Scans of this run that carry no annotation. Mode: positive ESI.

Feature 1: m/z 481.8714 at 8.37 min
strong (>30%): 93.0664 99.0490 101.0973 115.0736 115.1077 159.1374 173.1551 174.1563 175.1342 176.1400 186.8894 223.0931 232.1850 234.2494 301.2145 339.3240 349.2570 381.3332 405.3268 435.3678 479.3841 480.3622

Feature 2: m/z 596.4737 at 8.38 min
strong (>30%): 89.0563 101.0634 133.0834 155.1726 163.1421 184.8864 207.0971 221.1392 226.8754 263.1413 271.2255 317.2267 471.2002 493.3629 506.4745 529.3785 533.3790 547.7853 554.6647 593.4725 593.5161 596.4715

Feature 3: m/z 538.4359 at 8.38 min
strong (>30%): 89.0629 101.0694 117.0890 125.1388 133.0831 158.0834 222.1366 236.1365 255.2112 269.2321 271.2648 329.3069 343.3308 364.7916 412.1147 422.7025 431.3991 521.4496 522.4395 523.4512 535.3625 538.4333

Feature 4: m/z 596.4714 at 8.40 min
strong (>30%): 140.0816 161.0869 201.1585 203.1427 280.2603 295.0706 318.8861 340.9703 378.3292 513.1672 524.7056 596.4719
medium (5-30%): 141.1683 177.1705 262.2651 294.2891 309.1812 379.2798 466.3670 486.3895 579.4688 586.8568

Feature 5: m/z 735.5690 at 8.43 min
strong (>30%): 379.2817 733.5333
medium (5-30%): 115.1121 117.0956 159.0799 219.1279 227.1662 228.1620 241.2225 268.2288 283.0027 290.9636 312.2966 319.1455 375.3310 380.2830 397.2316 422.3475 463.3328 495.2463 565.4290 731.5436

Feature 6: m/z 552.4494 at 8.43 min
strong (>30%): 87.0440 107.0470 133.0823 175.1391 239.1707 315.8902 327.2076 380.3001 391.2282 447.4339 509.4142 528.4922 539.0000 539.6371 552.4471
medium (5-30%): 129.0496 140.0652 193.1288 401.2234 527.9942 535.4890 549.3455

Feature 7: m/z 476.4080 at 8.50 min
strong (>30%): 90.9764 93.0741 95.0846 109.1220 120.0917 123.1170 127.0699 137.1304 143.0714 157.9211 163.1625 165.1671 167.1067 185.1366 199.1421 213.1717 311.2959 329.2422 442.4104 457.4507 461.4390 474.3905

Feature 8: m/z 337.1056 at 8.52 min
strong (>30%): 89.0620 135.0018 337.1061
medium (5-30%): 111.1163 145.0016 212.2035 237.1061 246.1847 252.1371 253.1419 256.2574 256.2860 257.2607 299.2824 320.2829
weak (<5%): 194.9926 296.7943 302.3475

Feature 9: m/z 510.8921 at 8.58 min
strong (>30%): 115.1121 117.0884 173.1578 174.1552 175.1348 231.1957 233.1742 243.1808 444.7007 509.3797
medium (5-30%): 118.0915 133.0829 157.1208 179.1421 185.1408 207.1088 214.1613 231.1565 272.1990 365.2927 413.2620 493.4053

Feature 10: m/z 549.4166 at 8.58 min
strong (>30%): 89.0602 115.1292 133.0846 155.0960 177.1204 185.1167 199.1273 210.0861 221.1465 244.1490 265.1642 276.1523 362.3434 406.2523 438.7678 447.8460 527.9880 540.8948 541.4025 543.3924 544.0933 547.4649

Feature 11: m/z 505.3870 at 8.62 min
strong (>30%): 85.1017 95.0523 102.1014 133.0864 155.0985 173.1166 185.1254 191.1339 259.1647 275.1853 355.7967 361.7799 362.2300 373.2159 378.3025 463.2645 492.4810 496.8669 497.3810 497.8750 499.3494 503.3482

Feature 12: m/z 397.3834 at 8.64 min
strong (>30%): 91.0504 101.0595 109.0992 147.1181 149.1328 161.1288 173.1296 178.9665 201.1671 208.7915 233.2284 278.0251 288.2740 332.8157 375.8626 395.3024 397.3842
medium (5-30%): 123.1168 139.1421 158.9595 175.1469 191.0094

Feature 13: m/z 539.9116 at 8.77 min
strong (>30%): 115.1118 117.0895 173.1544 243.1724
medium (5-30%): 81.0307 116.1124 134.1162 174.0148 174.1553 203.1597 214.1584 231.1977 233.1750 234.1796 249.2087 281.2929 360.8803 369.7979 371.2422 395.3004 405.3221 446.7150

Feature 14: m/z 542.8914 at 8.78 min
strong (>30%): 97.1040 99.0808 101.0974 110.0960 115.1146 117.0926 121.1046 146.1095 147.0795 173.1537 174.1619 175.1337 184.8932 185.1353 231.1927 233.1796 261.2167 289.2282 291.0042 310.2273 346.7578 540.9214

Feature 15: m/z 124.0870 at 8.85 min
strong (>30%): 124.0870
weak (<5%): 98.9008

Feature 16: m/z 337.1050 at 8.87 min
strong (>30%): 257.0823 337.1064
medium (5-30%): 90.9765 142.9027 153.1243 161.0972 213.2212 216.9207 222.9123 268.9586 274.8062

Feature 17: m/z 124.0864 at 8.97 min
strong (>30%): 124.0371 124.0860
medium (5-30%): 123.0912 124.1225

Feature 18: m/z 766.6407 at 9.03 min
strong (>30%): 255.2327 256.2363 766.6396
medium (5-30%): 89.0615 101.0718 125.0568 133.0852 215.1414 227.2025 239.1462 241.2166 255.2784 261.1849 283.2622 297.2742 301.2737 349.2763 533.4030 683.4915 763.1986 763.5667 764.6201

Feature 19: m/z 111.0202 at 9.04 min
strong (>30%): 99.9972

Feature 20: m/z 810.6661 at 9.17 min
strong (>30%): 145.1217 577.4672 794.6502 810.6616
medium (5-30%): 113.1371 121.9616 128.0782 146.1302 149.1312 217.1794 223.1454 270.2165 283.2654 289.2418 311.2928 358.7716 362.2928 433.3589 611.4255 793.6395 807.5277 808.6975

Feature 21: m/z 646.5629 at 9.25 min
strong (>30%): 99.1166 164.9208 213.2272 253.2119 267.2337 281.2487 282.2477 331.2586 608.5472 610.4562 611.4326 646.5560
medium (5-30%): 98.9800 107.0842 208.8894 268.2356 304.8660 355.2910 463.3905 542.9307 545.3652 612.4421

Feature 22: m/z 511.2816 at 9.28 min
strong (>30%): 142.9401 511.2759
medium (5-30%): 107.9665 119.9721 122.9494 127.1127 133.0847 135.1151 158.9698 174.1121 177.1523 184.8842 199.1649 226.9637 284.8621 294.9380 309.1049 327.7511 381.3285 442.8628 465.3509 508.4148

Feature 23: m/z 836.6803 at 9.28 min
strong (>30%): 281.2507 836.6800
medium (5-30%): 117.0914 135.1174 164.9170 169.1924 185.1546 191.0984 219.2098 227.1997 227.2504 235.2398 249.1947 254.2172 267.2332 282.2557 305.2445 364.8152 373.1702 400.7582 819.6594 822.5962

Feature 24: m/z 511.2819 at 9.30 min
strong (>30%): 142.9388 173.7844 218.9281 379.7928 495.4017 511.2772
medium (5-30%): 118.0226 139.1095 158.9648 160.9511 183.2202 183.9609 185.9453 195.1732 305.0604 336.8101 343.8069 439.2348 442.8544 474.6814 487.8162 496.3180

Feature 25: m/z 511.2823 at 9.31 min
strong (>30%): 142.9393
medium (5-30%): 80.9521 144.9319 144.9992 148.9880 160.9509 175.9583 186.9250 211.1682 221.1366 252.1909 261.1094 270.2709 319.0640 381.3244 391.7398 465.7753 468.7360 486.7584 491.8372 494.3976 511.2805

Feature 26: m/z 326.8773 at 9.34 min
strong (>30%): 90.9769 149.1068 158.9626 162.9087 192.8858 238.8878 245.8728
medium (5-30%): 158.9896 159.1526 160.9709 176.0716 230.1270 256.8814 284.8684 311.2541 325.2721

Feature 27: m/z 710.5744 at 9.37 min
strong (>30%): 90.9764 103.0819 147.1132 164.9244 171.1370 175.1495 187.1559 199.1766 200.9556 255.2282 281.2129 304.8377 309.2811 310.8368 365.2741 374.8788 497.3673 565.3389 577.5181 607.7422 640.4476 710.5715

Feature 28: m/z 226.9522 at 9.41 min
strong (>30%): 90.9773 92.9821 114.9544 151.1455 158.9650 184.9886 211.1739
medium (5-30%): 115.9626 132.9654 146.9735 180.2320 190.9141 226.9499

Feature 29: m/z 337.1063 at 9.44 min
strong (>30%): 226.9477 256.0412 337.1035
medium (5-30%): 164.0807 184.8898 200.8685 216.9237 222.9080 242.8525 295.1631 320.2831 320.8526 321.2765
weak (<5%): 208.2663

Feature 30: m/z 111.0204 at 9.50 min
strong (>30%): 95.0639 97.0061 111.0178

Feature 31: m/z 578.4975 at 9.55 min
strong (>30%): 164.9184 171.1392 199.1700 233.1920 578.5054
medium (5-30%): 80.9467 113.1371 130.0950 158.9621 190.8948 196.9015 201.2094 207.8819 210.9196 255.2301 264.9538 353.7933 398.8299 412.7530 445.7534 496.3528 561.4625

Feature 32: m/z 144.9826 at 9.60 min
strong (>30%): 121.9665 131.9670 133.9608 144.9814
medium (5-30%): 81.9784 103.9609 105.9536

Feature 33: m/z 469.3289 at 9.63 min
strong (>30%): 284.8189 469.3358
medium (5-30%): 106.1277 132.9678 184.8922 200.9587 203.0750 226.9807 230.1062 251.0842 267.8385 268.0988 270.8629 297.8469 302.8285 304.8278 332.8161 352.8085 354.8489 421.3598 451.3891 467.2697

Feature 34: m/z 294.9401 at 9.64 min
strong (>30%): 90.9796 115.0738 155.1134 158.9655 226.9503
medium (5-30%): 80.9467 107.9664 115.1100 182.9672 184.8867 221.1129 227.8079 227.9040 228.0931 254.1520

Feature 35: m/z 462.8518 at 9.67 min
strong (>30%): 90.9754 90.9878 141.1672 158.9677 195.0647 226.9504 296.8662 297.8294 362.2222 457.3275 458.9443 460.2680
medium (5-30%): 127.1439 183.2118 195.1230 208.9121 226.2174 227.9519 268.1604 268.8151 395.8144 421.1390

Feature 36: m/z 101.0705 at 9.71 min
strong (>30%): 84.0159 101.0706

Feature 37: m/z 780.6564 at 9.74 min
strong (>30%): 241.2116 255.2321 256.2385 269.2484 780.6555
medium (5-30%): 137.1026 157.1079 183.2120 213.1893 227.1985 270.2515 271.1835 272.2583 281.2523 283.2683 309.2849 328.2190 388.7906 481.2480 505.3175 777.6171 777.6589

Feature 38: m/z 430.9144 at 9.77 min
strong (>30%): 158.9609 203.0606 226.9510
medium (5-30%): 90.9745 184.8866 226.9834 228.9103 229.2352 258.8990 261.8758 280.9063 283.2736 300.8009 318.8649 320.8594 347.7951 415.1837 415.2809 428.2960 429.2386 429.3148 430.9165

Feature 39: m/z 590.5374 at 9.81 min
strong (>30%): 184.8879 227.1998 255.2318 283.2638
medium (5-30%): 121.0984 157.0558 157.1031 186.1244 199.1691 200.1763 213.1898 237.2229 241.2300 243.2310 256.2373 269.2513 274.8726 284.2822 370.6977 452.7276 554.3810 590.5346

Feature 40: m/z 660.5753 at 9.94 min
strong (>30%): 226.9513 252.8773 281.2471 307.2631 320.8613 660.5776
medium (5-30%): 133.0838 184.8902 255.2334 273.1841 281.2966 282.2506 301.2806 342.8565 352.8951 367.1348 443.8755 494.3136 525.8407 592.8127 628.5576 658.5076

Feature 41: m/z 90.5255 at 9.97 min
strong (>30%): 79.0177 88.0230
medium (5-30%): 87.0058 88.0014 89.0206

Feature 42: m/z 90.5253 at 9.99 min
strong (>30%): 79.0187 88.0222
medium (5-30%): 87.0026 88.0043
weak (<5%): 79.0866 79.9730

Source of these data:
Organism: Homo sapiens
Acquired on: maXis
Treatment: personal products resumed
Method: C18 positive ESI, maXis Q-TOF
Time: week 9
Clinical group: healthy
Material: skin swab, Arm
Project: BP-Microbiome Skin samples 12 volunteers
